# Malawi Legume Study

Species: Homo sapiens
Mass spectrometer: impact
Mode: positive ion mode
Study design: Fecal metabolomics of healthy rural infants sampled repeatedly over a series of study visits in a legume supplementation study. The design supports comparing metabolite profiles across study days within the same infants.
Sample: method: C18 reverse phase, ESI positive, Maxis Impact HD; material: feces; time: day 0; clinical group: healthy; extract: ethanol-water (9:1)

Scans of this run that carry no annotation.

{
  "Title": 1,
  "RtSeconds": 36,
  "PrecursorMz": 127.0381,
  "masses": [127.0385, 109.0265, 102.9718, 98.9807, 90.0142, 84.9596, 84.0511],
  "heights": [1000, 30, 36, 134, 27, 36, 23]
}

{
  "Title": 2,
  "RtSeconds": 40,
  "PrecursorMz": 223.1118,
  "masses": [183.0006, 177.1092, 176.1077, 159.0970, 158.0961, 131.0836, 120.0797, 119.0753],
  "heights": [43, 146, 1000, 60, 160, 47, 220, 98]
}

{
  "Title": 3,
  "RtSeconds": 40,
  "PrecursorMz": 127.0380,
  "masses": [127.0384, 120.9827, 109.0209, 84.9579, 81.0319],
  "heights": [1000, 48, 111, 256, 43]
}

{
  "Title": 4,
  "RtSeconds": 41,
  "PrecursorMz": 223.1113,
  "masses": [223.1136, 177.1096, 176.1076, 159.0994, 158.0969, 121.0834, 120.0834, 119.0732],
  "heights": [65, 53, 1000, 63, 121, 55, 101, 65]
}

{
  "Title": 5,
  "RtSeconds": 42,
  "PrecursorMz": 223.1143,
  "masses": [223.1130, 177.1111, 176.1073, 158.0958, 120.0802, 119.0759, 118.0647],
  "heights": [91, 110, 1000, 172, 110, 50, 43]
}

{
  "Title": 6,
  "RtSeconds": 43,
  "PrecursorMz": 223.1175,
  "masses": [177.1101, 176.1075, 158.0973, 143.0710, 120.0835, 119.0727],
  "heights": [128, 1000, 125, 54, 88, 91]
}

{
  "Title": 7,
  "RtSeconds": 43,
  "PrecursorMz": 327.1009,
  "masses": [327.1032, 325.1109, 323.7491, 311.0370, 303.2937, 293.0925, 286.0975, 284.1174, 282.0949, 281.0996, 263.0997, 256.0969, 255.0498, 254.0411, 249.9915, 244.9263, 243.1274, 208.0403, 196.0674, 195.0296, 194.0493, 191.1277, 189.1057, 187.0565, 185.0179, 182.0266, 181.0109, 166.0719, 166.0313, 159.0313, 149.1186, 145.0698, 140.0162, 122.0262, 121.0628, 83.0848],
  "heights": [396, 56, 64, 64, 109, 70, 61, 95, 64, 354, 70, 70, 315, 173, 114, 67, 106, 114, 75, 61, 53, 61, 53, 72, 84, 1000, 53, 103, 59, 67, 84, 59, 724, 64, 75, 67]
}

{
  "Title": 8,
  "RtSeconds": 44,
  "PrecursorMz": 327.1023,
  "masses": [327.1038, 318.1601, 318.0237, 291.0755, 290.9624, 285.9059, 285.0638, 281.0953, 254.0500, 233.9163, 224.8497, 222.0568, 210.1009, 208.0414, 204.8591, 201.0078, 199.9733, 199.0373, 185.1010, 182.0251, 180.0552, 166.0349, 156.0730, 152.0266, 141.0258, 140.0163, 133.0530],
  "heights": [321, 43, 58, 63, 55, 53, 48, 181, 133, 84, 46, 67, 77, 219, 41, 130, 87, 46, 41, 154, 99, 106, 55, 53, 111, 1000, 60]
}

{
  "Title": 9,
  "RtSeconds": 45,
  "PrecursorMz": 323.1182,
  "masses": [323.1186, 321.2451, 321.1173, 306.1617, 303.1513, 303.0241, 283.0307, 280.9519, 277.9401, 258.1594, 237.0680, 208.0647, 203.0806, 194.0426, 186.0309, 182.9970, 182.0353, 180.0911, 178.0597, 176.1096, 175.1129, 172.0510, 163.0831, 158.0995, 158.0822, 155.0759, 142.0923, 141.0891, 140.0835, 140.0459, 136.0590, 119.0745, 112.1077, 98.0693, 97.0633, 86.0562],
  "heights": [1000, 55, 67, 86, 57, 86, 83, 71, 57, 71, 57, 55, 173, 76, 86, 57, 190, 97, 83, 128, 71, 55, 57, 83, 128, 55, 128, 64, 107, 78, 78, 71, 52, 55, 71, 57]
}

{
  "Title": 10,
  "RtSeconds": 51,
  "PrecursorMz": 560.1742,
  "masses": [383.1164, 382.1105, 381.1105, 346.0648, 221.0604, 220.0581, 204.0585, 203.0567, 202.0523, 122.0950, 83.0826],
  "heights": [59, 88, 314, 65, 45, 305, 60, 69, 1000, 311, 56]
}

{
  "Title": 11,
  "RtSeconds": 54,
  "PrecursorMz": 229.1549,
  "masses": [229.1572, 218.9983, 213.9351, 213.0920, 194.1147, 183.1094, 183.0781, 182.1315, 175.1189, 168.1420, 143.1130, 131.9747, 129.9490, 121.0664, 117.0735, 116.0705, 86.0952, 85.0994],
  "heights": [636, 44, 60, 53, 48, 53, 51, 41, 90, 42, 41, 48, 42, 44, 76, 558, 1000, 49]
}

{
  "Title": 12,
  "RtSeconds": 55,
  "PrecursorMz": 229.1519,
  "masses": [229.1552, 205.0147, 137.0889, 132.0736, 131.0691, 131.0237, 117.9955, 116.0693, 86.0964],
  "heights": [704, 59, 51, 54, 56, 56, 43, 792, 1000]
}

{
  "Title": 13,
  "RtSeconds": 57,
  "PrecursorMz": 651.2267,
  "masses": [649.4074, 649.3052, 647.3124, 623.0087, 604.9739, 562.3981, 554.1290, 536.0018, 527.7015, 507.1685, 469.2225, 464.8438, 455.9334, 444.0461, 443.3943, 442.0787, 436.1160, 413.0648, 365.1934, 350.9427, 340.1115, 339.2213, 338.1122, 337.1039, 336.9948, 336.9667, 310.9156, 303.0548, 297.0174, 287.9732, 285.1609, 255.9824, 255.1208, 244.0460, 210.8992, 208.0321],
  "heights": [54, 44, 44, 54, 54, 82, 49, 54, 85, 67, 46, 44, 85, 77, 49, 82, 105, 105, 51, 56, 64, 64, 141, 1000, 44, 67, 54, 44, 69, 100, 62, 49, 51, 41, 51, 69]
}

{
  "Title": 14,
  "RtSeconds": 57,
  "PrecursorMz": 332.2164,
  "masses": [269.0667, 253.9327, 220.1432, 213.1646, 197.1281, 194.0485, 186.2115, 185.1633, 171.0642, 161.0125, 150.0587, 149.0605, 136.0557, 125.0953, 123.0565, 84.0823],
  "heights": [85, 58, 61, 101, 46, 46, 43, 210, 46, 59, 47, 1000, 79, 41, 56, 49]
}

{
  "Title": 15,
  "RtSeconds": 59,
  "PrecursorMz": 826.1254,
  "masses": [697.9657, 644.0126, 643.9352, 624.0754, 624.0269, 623.0288, 622.1199, 622.0282, 621.8835, 621.4860, 617.0103, 614.3969, 502.8894, 455.9760, 422.9904, 415.9738, 403.3089, 395.9825, 379.9997, 331.9525, 309.9493, 304.0705, 283.8618, 267.9468, 254.9285, 229.9313, 212.9182, 206.1096, 205.0991, 203.0480, 189.0720, 188.0704, 177.0143, 168.0709, 160.0954, 125.9889],
  "heights": [65, 94, 74, 61, 120, 129, 50, 1000, 98, 98, 76, 52, 78, 61, 52, 78, 54, 72, 54, 109, 63, 76, 57, 85, 120, 89, 61, 57, 255, 89, 85, 229, 52, 61, 52, 63]
}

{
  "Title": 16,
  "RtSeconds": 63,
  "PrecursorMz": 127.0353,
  "masses": [127.0378, 115.9964, 103.0482, 102.9681, 84.9587],
  "heights": [1000, 34, 39, 205, 248]
}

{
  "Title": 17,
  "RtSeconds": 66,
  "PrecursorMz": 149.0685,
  "masses": [138.0316, 132.0026, 129.9969, 129.9404, 128.0171, 118.9401, 105.0330, 96.0211, 95.0475, 84.9604],
  "heights": [432, 370, 358, 333, 284, 210, 1000, 543, 370, 333]
}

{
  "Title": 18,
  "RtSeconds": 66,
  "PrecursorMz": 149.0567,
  "masses": [149.0600, 139.0185, 130.0076, 128.0175, 122.0131, 118.0444, 107.0824, 105.0351, 84.0474],
  "heights": [1000, 42, 30, 41, 55, 30, 44, 50, 47]
}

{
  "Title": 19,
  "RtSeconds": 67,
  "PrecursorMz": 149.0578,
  "masses": [149.0596, 140.9777, 139.0307, 130.0837, 130.0376, 125.9882, 122.0668, 122.0183, 120.0193, 114.0238, 109.0390, 105.0333, 102.9689, 97.0084, 85.0439, 84.0459, 78.9920],
  "heights": [1000, 31, 60, 37, 44, 53, 61, 37, 48, 48, 34, 157, 31, 31, 43, 37, 44]
}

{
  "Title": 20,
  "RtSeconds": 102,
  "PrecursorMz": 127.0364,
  "masses": [127.0391, 120.9806, 117.0122, 108.0475, 107.0231, 103.0280, 102.9719, 99.0460, 85.9611, 84.9557, 83.0107],
  "heights": [1000, 103, 40, 47, 85, 51, 179, 56, 62, 152, 51]
}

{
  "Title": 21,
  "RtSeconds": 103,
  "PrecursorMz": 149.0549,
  "masses": [147.0320, 140.0233, 130.0829, 130.0556, 126.9951, 124.9985, 123.0380, 122.0201, 120.9826, 105.0330, 95.0479, 84.9588, 84.0443, 79.0515],
  "heights": [320, 220, 420, 330, 330, 280, 430, 300, 420, 1000, 310, 280, 410, 320]
}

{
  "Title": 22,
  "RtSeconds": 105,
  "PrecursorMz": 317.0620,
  "masses": [312.8761, 299.1601, 295.0203, 284.9311, 284.0964, 283.2613, 271.0763, 266.9621, 265.9439, 250.9396, 248.9237, 246.9478, 245.9389, 194.9992, 184.0471, 182.0231, 175.1123, 153.0294, 151.0717, 150.0690, 149.0595, 149.0301, 149.0050, 134.0195, 129.0195, 105.0324, 86.0936],
  "heights": [70, 65, 65, 47, 58, 56, 96, 67, 43, 43, 67, 43, 61, 72, 58, 56, 47, 49, 81, 150, 1000, 105, 61, 43, 49, 92, 54]
}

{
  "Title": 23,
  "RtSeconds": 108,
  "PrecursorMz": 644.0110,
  "masses": [644.0101, 642.3372, 640.9837, 611.1282, 608.0834, 602.0441, 601.9861, 556.6257, 547.1251, 539.1446, 527.1217, 500.0060, 490.0648, 489.0831, 479.9980, 469.0974, 464.8974, 448.9433, 430.1997, 386.9304, 373.8894, 366.9085, 352.9417, 338.9555, 330.9770, 318.9436, 297.1638, 296.0491, 260.9478, 251.9487, 227.9955, 197.1383, 183.1359, 174.8793, 116.0920, 80.9482],
  "heights": [1000, 44, 46, 35, 44, 53, 40, 64, 38, 35, 42, 73, 40, 49, 46, 40, 49, 73, 49, 38, 104, 51, 80, 46, 71, 49, 46, 71, 53, 40, 51, 44, 53, 60, 46, 66]
}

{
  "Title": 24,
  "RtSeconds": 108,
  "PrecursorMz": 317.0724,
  "masses": [301.0479, 299.1614, 297.0078, 284.1245, 283.9388, 271.0658, 261.1340, 239.0294, 218.1501, 201.1247, 194.0814, 184.0435, 176.9214, 173.1308, 172.1299, 155.9942, 150.0644, 149.9894, 149.0592, 147.0451, 140.0191, 134.0287, 129.1034, 127.0089, 116.0046, 106.0423, 105.0312, 88.0200],
  "heights": [66, 88, 61, 52, 66, 54, 77, 50, 52, 48, 75, 100, 43, 102, 54, 52, 215, 57, 1000, 48, 61, 70, 57, 68, 75, 72, 197, 45]
}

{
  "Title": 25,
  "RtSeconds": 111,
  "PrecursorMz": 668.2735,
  "masses": [668.2815, 623.0233, 622.0339, 557.1868, 537.9968, 530.3407, 526.1440, 523.2156, 522.2286, 506.8596, 409.1505, 400.1667, 391.8816, 320.1451, 320.0909, 319.1388, 313.3815, 312.9464, 309.9462, 303.1164, 302.1207, 287.9561, 285.0892, 284.1064, 243.0774, 205.0968, 204.0897, 188.0747, 186.0768, 185.0711, 168.0640, 164.9067, 148.0753, 126.0556, 125.0713, 85.0275],
  "heights": [323, 123, 1000, 74, 86, 98, 92, 175, 418, 86, 86, 141, 71, 209, 71, 511, 80, 74, 95, 71, 151, 95, 74, 105, 188, 286, 132, 323, 77, 80, 191, 108, 74, 145, 74, 71]
}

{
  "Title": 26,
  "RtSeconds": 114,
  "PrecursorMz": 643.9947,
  "masses": [642.2991, 635.3144, 598.7901, 592.4431, 588.2806, 570.2462, 559.1621, 559.0463, 543.0087, 521.1224, 504.5927, 500.1624, 478.9892, 477.2437, 477.1578, 472.9399, 455.0369, 450.3714, 437.8832, 435.0555, 404.4765, 377.0775, 351.1206, 337.1073, 333.2027, 324.0059, 272.1563, 270.8758, 263.9500, 236.9654, 226.9782, 225.0999, 215.0532, 204.0876, 149.0582, 147.1123],
  "heights": [511, 1000, 800, 533, 578, 467, 756, 622, 511, 778, 489, 622, 445, 600, 555, 489, 511, 489, 600, 489, 711, 756, 689, 533, 622, 422, 533, 422, 489, 489, 578, 644, 533, 844, 555, 467]
}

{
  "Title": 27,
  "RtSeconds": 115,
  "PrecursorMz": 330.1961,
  "masses": [328.6694, 320.1591, 312.1788, 289.7757, 287.0093, 284.0529, 274.1560, 271.9438, 263.8733, 258.0760, 251.1641, 247.0076, 244.1756, 244.0945, 241.1089, 224.0680, 221.2249, 211.1404, 207.1285, 198.0001, 197.1037, 191.0215, 190.0436, 189.0448, 183.1500, 174.9605, 169.1385, 157.0998, 157.0755, 156.0741, 149.0596, 145.8984, 106.0299, 105.0463],
  "heights": [62, 49, 62, 135, 108, 86, 241, 59, 49, 65, 46, 51, 68, 92, 46, 59, 73, 49, 51, 51, 49, 70, 59, 54, 114, 57, 46, 73, 59, 70, 1000, 51, 76, 57]
}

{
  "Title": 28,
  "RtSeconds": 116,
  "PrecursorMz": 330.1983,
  "masses": [330.2006, 328.1295, 294.1750, 292.9774, 274.1485, 272.1807, 272.0772, 264.9016, 263.0848, 255.1514, 249.1010, 248.8871, 238.9912, 234.9799, 228.9114, 225.1285, 216.0188, 211.1453, 195.1133, 195.0184, 187.1010, 183.1484, 173.1238, 165.1076, 159.0726, 159.0023, 157.0546, 156.0764, 149.0585, 149.0336, 149.0063, 148.9001, 112.0819, 86.0904, 84.0801, 83.0621],
  "heights": [140, 156, 127, 94, 59, 59, 68, 75, 81, 81, 65, 59, 62, 68, 88, 85, 94, 81, 241, 98, 111, 212, 91, 78, 65, 72, 59, 212, 1000, 62, 94, 78, 59, 107, 107, 91]
}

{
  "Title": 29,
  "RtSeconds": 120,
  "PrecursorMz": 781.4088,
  "masses": [781.4103, 778.9418, 729.3317, 692.7917, 666.3108, 645.3545, 644.0144, 636.3830, 622.0375, 619.9070, 612.8101, 591.1605, 553.2808, 530.6516, 512.5850, 511.1358, 507.2994, 507.0964, 492.2255, 434.1038, 403.9647, 402.1720, 402.0249, 394.0674, 392.2202, 367.2135, 356.1942, 355.1925, 339.1971, 326.1772, 258.1335, 210.0963, 201.0560, 200.1310, 187.1077, 171.1081],
  "heights": [1000, 57, 57, 82, 61, 55, 97, 61, 149, 59, 95, 57, 124, 69, 55, 59, 59, 55, 63, 101, 63, 59, 61, 82, 59, 95, 160, 168, 59, 67, 67, 55, 59, 63, 431, 67]
}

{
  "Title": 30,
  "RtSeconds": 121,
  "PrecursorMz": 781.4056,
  "masses": [781.4095, 779.7936, 657.9091, 645.5776, 643.9919, 604.8484, 594.0724, 577.3141, 555.2993, 553.2993, 544.6821, 541.1956, 503.8278, 499.5576, 497.2423, 482.5084, 468.2516, 429.2291, 427.2150, 383.0221, 367.1970, 361.9819, 361.1937, 358.1215, 356.2060, 355.1996, 329.1545, 325.2043, 283.9861, 229.1180, 209.0917, 207.1020, 201.1261, 200.1007, 199.0987, 187.1104],
  "heights": [1000, 67, 65, 84, 65, 50, 48, 69, 56, 216, 58, 73, 52, 48, 60, 71, 74, 56, 52, 52, 63, 48, 52, 48, 102, 184, 54, 60, 50, 48, 138, 73, 54, 50, 93, 229]
}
